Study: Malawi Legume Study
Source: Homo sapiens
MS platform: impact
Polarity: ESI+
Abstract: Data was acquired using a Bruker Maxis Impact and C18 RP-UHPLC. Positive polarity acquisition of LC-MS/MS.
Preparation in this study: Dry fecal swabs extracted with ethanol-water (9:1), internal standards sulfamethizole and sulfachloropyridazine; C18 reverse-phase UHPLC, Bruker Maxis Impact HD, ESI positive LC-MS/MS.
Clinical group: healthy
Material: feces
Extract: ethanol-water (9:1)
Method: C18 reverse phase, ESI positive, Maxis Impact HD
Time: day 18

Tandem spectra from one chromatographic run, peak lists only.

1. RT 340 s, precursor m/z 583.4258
583.4225/9999
329.2016/7602
311.1865/7143
347.2115/5561
208.0588/2500
348.2150/1582
293.1768/1454
459.1544/1046
330.2022/995
349.2230/944
554.5319/944
309.1194/918
448.8021/842
349.8987/791
558.0138/791
277.1435/765
541.2950/765
200.9126/740
419.1792/740
245.0779/714
420.3298/688
565.3168/688

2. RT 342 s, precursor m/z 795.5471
795.5485/9999
142.9403/637
528.6714/622
538.5233/607
478.2523/459
216.0847/444
749.3527/444
184.0757/430
522.3863/430
782.6401/430
792.9597/430
342.1233/415
442.7027/415
640.2800/415
334.9602/400
382.1360/385
128.1140/370
355.2679/370
462.2169/370
769.0079/370
426.9712/355
254.8773/341

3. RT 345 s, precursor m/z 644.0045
557.2859/9999
539.2708/9623
644.0053/5668
213.9693/5522
558.2778/5434
190.9550/4826
598.3185/3750
136.9220/3662
540.2727/3342
154.9309/3313
172.9456/2732
617.3320/2441
192.9532/2239
593.2977/2209
557.2350/1889
580.2943/1860
599.3166/1802
621.3169/1715
317.0667/1656
541.2769/1511
600.3290/1424
521.2618/1337

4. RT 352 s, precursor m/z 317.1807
184.0514/9999
298.3105/7989
268.3067/1801
298.2774/1801
299.3146/1706
149.0127/1275
280.3007/1069
269.3086/957
271.1525/844
165.0410/807
156.0363/675
84.0789/638
207.2068/638
126.0253/619
131.0022/619
132.0129/619
254.2984/619
91.0366/600
193.0462/600
95.0884/563
97.1032/563
317.1797/563

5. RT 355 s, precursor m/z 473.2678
433.2313/9999
313.2737/4248
195.0043/1748
434.2382/1529
120.9643/1359
415.2195/898
308.9466/874
467.2133/874
252.9345/825
177.1684/801
99.9865/777
126.0485/777
128.0681/777
421.7109/752
256.1272/728
314.2767/728
247.0994/704
391.3065/704
431.1846/704
180.1094/679
245.1447/679
420.3620/655

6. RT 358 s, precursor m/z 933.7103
355.2160/9999
635.4564/9159
337.2064/3820
636.4574/2961
356.2208/2303
373.2280/1199
261.0997/870
319.1955/794
637.4629/718
338.2106/673
243.0932/486
343.2232/486
225.0807/343
378.2286/305
357.2203/211
355.1663/202

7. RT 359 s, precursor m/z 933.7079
355.2154/9999
635.4548/6664
337.2073/5766
636.4561/2778
637.4701/1655
243.0897/767
338.2051/756
343.2256/756
356.2195/756
373.2314/733
261.0999/677
492.2523/600
433.2391/589
313.2684/522
638.4562/522
339.2846/478
140.0710/467
357.2103/456
343.1928/433
631.0658/433
120.0758/422
235.7921/411

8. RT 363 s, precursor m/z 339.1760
337.1058/9999
339.1750/4914
294.9994/1142
246.1127/1107
105.0435/1072
162.0367/1072
125.0311/969
195.0603/969
257.1606/969
123.0907/934
249.1454/934
228.0550/831
306.1629/831
238.8995/796
110.0735/761
149.1258/727
196.9422/727
242.0363/727
295.1764/692
309.2038/692
247.9307/657
260.9679/657

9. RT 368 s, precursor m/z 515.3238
515.3207/9999
459.2499/863
335.6998/771
104.1092/680
313.2760/601
431.2406/575
512.3406/575
257.1152/549
424.3051/510
140.0686/471
261.1698/431
151.1933/418
457.9794/392
451.2021/379
477.1720/379
313.2021/366
413.2753/366
91.0420/353
367.1668/353
451.2645/353
359.2955/340
397.1326/327

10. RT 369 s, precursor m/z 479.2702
339.2910/9999
462.2979/4060
476.2849/2937
340.2939/1947
419.2501/1188
433.2229/1155
308.2975/1122
98.9836/891
309.2997/842
479.2754/842
161.1302/759
477.3264/693
451.2669/676
398.2710/627
197.1986/611
306.6653/594
371.2494/578
433.2633/561
477.2709/561
412.1456/544
427.3007/544
457.0101/544

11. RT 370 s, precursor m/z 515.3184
515.3199/9999
313.2767/2020
341.3058/907
104.1084/763
459.2487/742
463.7346/742
460.2528/721
136.0863/701
273.1670/660
387.2390/660
113.0062/639
288.2387/639
434.2404/639
493.7026/639
247.9813/619
451.2669/619
136.9219/598
475.7115/577
405.9778/557
475.2802/557
173.0109/536
215.9998/515

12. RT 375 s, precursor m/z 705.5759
184.0748/9999
364.2843/8739
365.2851/2313
703.5735/1636
644.0112/1191
607.0750/1121
365.1376/1098
274.8977/981
464.8564/958
185.0757/864
395.8012/864
556.3481/795
645.0126/748
104.1090/724
512.2062/724
664.0276/677
318.0213/654
426.0060/631
380.2452/608
542.8294/608
563.5152/608
615.7922/608

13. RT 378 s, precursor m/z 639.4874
339.2221/9999
357.2332/9179
639.4860/6738
375.2434/3996
321.2122/2119
340.2263/1695
358.2331/1568
376.2490/759
322.2178/466
341.2248/289
359.2361/277
223.1074/233
321.1696/221

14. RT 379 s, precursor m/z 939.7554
639.4888/9999
357.2328/5117
339.2220/4802
640.4926/3950
375.2432/2400
345.2392/1659
321.2114/1045
358.2366/1001
641.4939/982
340.2253/843
376.2455/456
322.2151/204

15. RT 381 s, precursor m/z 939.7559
639.4892/9999
357.2328/4255
339.2223/3986
640.4927/3947
375.2431/1916
345.2391/1329
358.2359/909
641.4949/874
321.2112/809
340.2252/743
376.2460/416

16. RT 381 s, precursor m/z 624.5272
323.2565/9999
324.2602/1853
622.0298/1440
325.2623/254

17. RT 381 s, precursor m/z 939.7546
639.4891/9999
357.2326/4270
339.2224/3847
640.4926/3808
375.2429/2032
345.2381/1405
321.2110/959
641.4936/922
340.2257/790
358.2360/775
376.2466/416

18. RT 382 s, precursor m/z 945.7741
345.2383/9999
645.5065/1936
346.2405/1728
641.4949/1554
640.4916/1459
646.5068/861
339.2196/729
357.2339/695
639.4882/613
643.4847/588
358.2357/563
375.2399/418
642.4973/375
340.2267/367
376.2452/255
644.4826/244
343.2167/224
341.2245/223
361.2240/201

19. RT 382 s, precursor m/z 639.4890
357.2320/9999
339.2233/9950
639.4866/9530
375.2424/3872
340.2252/2059
321.2144/1988
358.2395/1549
376.2507/1201
377.2489/440
322.2147/431
323.2184/326
341.2250/303
359.2398/260
339.2837/238

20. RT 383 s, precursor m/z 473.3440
473.3488/9999
357.2410/1468
174.0333/1417
313.2824/1289
370.3728/1108
358.2430/1031
349.3372/1005
130.0350/953
299.2540/876
329.2976/876
111.0849/825
158.0951/799
149.0937/748
325.2610/748
415.7344/670
209.1148/644
397.0103/644
125.1307/619
137.0578/619
387.0576/619
115.0758/593
205.0247/593

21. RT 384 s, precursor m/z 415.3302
415.3292/9999
357.2314/2158
339.2266/1564
383.2458/903
340.2235/881
233.0334/749
342.2910/749
137.0352/705
207.1084/705
326.3409/683
413.3741/683
413.2834/661
242.1405/595
156.0200/550
315.0752/550
355.2820/550
97.0931/529
262.1018/507
325.2270/507
376.2503/507
379.7577/507
362.2311/485

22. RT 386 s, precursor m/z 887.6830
455.3330/9999
456.3417/5390
454.2960/1891
451.3332/1088
104.1091/958
213.1604/855
344.1410/829
436.2675/829
697.4062/829
365.3479/803
669.5161/725
403.3662/699
429.2031/699
855.0009/699
313.1811/674
406.9922/674
764.4719/674
841.8105/674
885.4560/674
313.2411/622
236.1539/596
358.2460/596

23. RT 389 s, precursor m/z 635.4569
355.2169/9999
373.2275/7094
635.4585/6928
337.1060/2469
374.2292/1656
337.2074/1565
356.2202/1516
357.2186/640
338.1122/586
321.2411/392
219.1266/384
375.2370/322
343.2216/289
355.1434/206

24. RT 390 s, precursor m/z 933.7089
635.4582/9999
355.2174/5205
343.2235/4257
636.4617/3850
373.2279/3574
356.2209/1229
337.2068/1108
637.4631/954
374.2315/826
641.4700/375
344.2271/334
338.2100/240

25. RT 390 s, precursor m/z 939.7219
343.2230/9999
641.4737/2274
344.2267/1942
642.4785/1056
637.4622/510
636.4626/467
355.2185/312
635.4560/278
345.2290/253
639.4550/238
373.2282/230
356.2224/207

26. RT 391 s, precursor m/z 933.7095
635.4597/9999
355.2169/5331
636.4655/4455
373.2276/3271
343.2222/1560
637.4658/1268
337.2076/1049
356.2224/1016
374.2329/523
641.4847/496
638.4647/280
321.2473/231
338.2103/231

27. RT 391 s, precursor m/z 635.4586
635.4590/9999
355.2183/7856
373.2278/5078
337.1059/2793
356.2238/2641
321.2415/1691
337.2032/1377
374.2257/797
322.2455/644
338.2049/596
375.2303/555
357.2264/507
337.2456/427
343.2240/419
453.5041/338
121.0980/298
355.1481/298
366.1494/242
585.3994/225
605.8303/225
633.1533/225
269.0937/217

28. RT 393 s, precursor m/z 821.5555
821.5569/9999
413.2719/1920
431.2721/1150
432.2858/1128
337.2089/466
667.1942/423
804.4681/369
152.0242/347
213.1674/347
184.0697/325
818.5796/315
355.2139/304
410.0488/304
461.4310/304
129.0562/293
414.2643/293
86.0964/282
185.0780/282
494.3042/282
796.1138/282
819.2411/282
345.2402/271

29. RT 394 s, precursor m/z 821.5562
821.5590/9999
431.2693/1283
413.2681/796
343.2184/723
184.0756/575
447.7503/516
357.2780/487
819.5331/487
229.1562/457
337.2737/457
623.9191/457
494.8966/428
130.0659/398
373.1681/398
468.8606/398
782.5531/398
708.3361/384
781.5664/384
120.9567/369
224.1469/369
599.7971/369
715.5292/369

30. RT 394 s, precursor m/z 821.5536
821.5568/9999
416.8143/998
185.0768/812
429.2034/742
708.1018/696
784.0514/696
166.0869/649
413.2759/649
225.1231/626
819.5640/626
121.0904/603
158.9636/603
431.2740/580
159.0914/557
249.1210/557
335.8940/557
789.5203/557
808.0662/557
240.9668/534
263.9557/534
335.1318/534
436.9872/534
